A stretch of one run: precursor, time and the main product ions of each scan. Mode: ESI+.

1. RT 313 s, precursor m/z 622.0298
204.0661 <13>, 208.0682 <14>,
273.1052 <12>, 285.9140 <17>,
341.9578 <12>, 481.2778 <13>,
509.7286 <15>, 524.9885 <12>,
533.9737 <13>, 622.0312 <100>

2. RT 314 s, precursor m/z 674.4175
185.0958 <76>, 186.1031 <28>,
229.0876 <31>, 230.0935 <46>,
235.0960 <17>, 459.0829 <15>,
612.4224 <17>, 630.4294 <100>,
631.4342 <48>, 674.4095 <18>

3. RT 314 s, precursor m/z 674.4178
185.0972 <100>, 186.1024 <13>,
187.0894 <19>, 230.0961 <62>,
340.8777 <12>, 630.4244 <61>,
631.4390 <26>, 632.4147 <21>,
633.4465 <14>, 674.4097 <20>

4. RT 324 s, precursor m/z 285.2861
183.1206 <6>, 183.1750 <4>,
201.1353 <11>, 222.9942 <7>,
240.2310 <100>, 241.2379 <24>,
247.0564 <5>, 254.2438 <9>,
263.9023 <5>, 271.0739 <5>

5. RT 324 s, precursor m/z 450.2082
188.1411 <22>, 189.1467 <14>,
214.8993 <13>, 317.1969 <12>,
330.1721 <20>, 337.8806 <13>,
340.8770 <13>, 390.1878 <100>,
405.0279 <12>, 450.2133 <52>

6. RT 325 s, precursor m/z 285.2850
198.0622 <7>, 201.0691 <5>,
240.2316 <100>, 241.2330 <15>,
254.2493 <23>, 255.2471 <4>,
259.1778 <4>, 264.0697 <5>,
264.8956 <5>, 267.0234 <4>

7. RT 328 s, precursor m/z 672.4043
185.0974 <90>, 186.0657 <15>,
229.0894 <35>, 230.0964 <50>,
547.3015 <13>, 610.3955 <15>,
628.4145 <100>, 629.4213 <32>,
630.4125 <23>, 672.4016 <49>

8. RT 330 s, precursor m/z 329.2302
206.9874 <7>, 212.1214 <8>,
265.1998 <7>, 278.8962 <9>,
281.1028 <6>, 293.1259 <7>,
300.1554 <6>, 313.2078 <15>,
321.0817 <5>, 329.2292 <100>

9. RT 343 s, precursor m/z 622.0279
245.1474 <100>, 303.1792 <65>,
305.1738 <84>, 315.8923 <62>,
322.8717 <73>, 409.1685 <67>,
470.2828 <64>, 490.1078 <98>,
558.0161 <65>, 602.2867 <64>

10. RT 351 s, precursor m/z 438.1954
225.1277 <22>, 243.1047 <13>,
259.0967 <12>, 267.1798 <16>,
303.1144 <15>, 317.1788 <9>,
336.9268 <9>, 362.1294 <9>,
384.2924 <10>, 438.1942 <100>

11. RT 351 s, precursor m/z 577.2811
257.0390 <7>, 311.1251 <100>,
311.2029 <7>, 312.1328 <22>,
329.1424 <26>, 401.0106 <7>,
441.2323 <7>, 456.2351 <7>,
570.7476 <11>, 575.3930 <11>

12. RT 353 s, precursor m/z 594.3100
274.9291 <5>, 306.8183 <5>,
311.1246 <100>, 312.1259 <11>,
313.1236 <4>, 313.2032 <5>,
330.1360 <4>, 423.2101 <5>,
471.1880 <5>, 492.9748 <4>

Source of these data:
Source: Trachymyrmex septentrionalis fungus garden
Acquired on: maXis
Extract: dichloromethane/methanol
Material: fungus garden
Method: C18 reversed phase, ESI, maXis Q-TOF
Dataset: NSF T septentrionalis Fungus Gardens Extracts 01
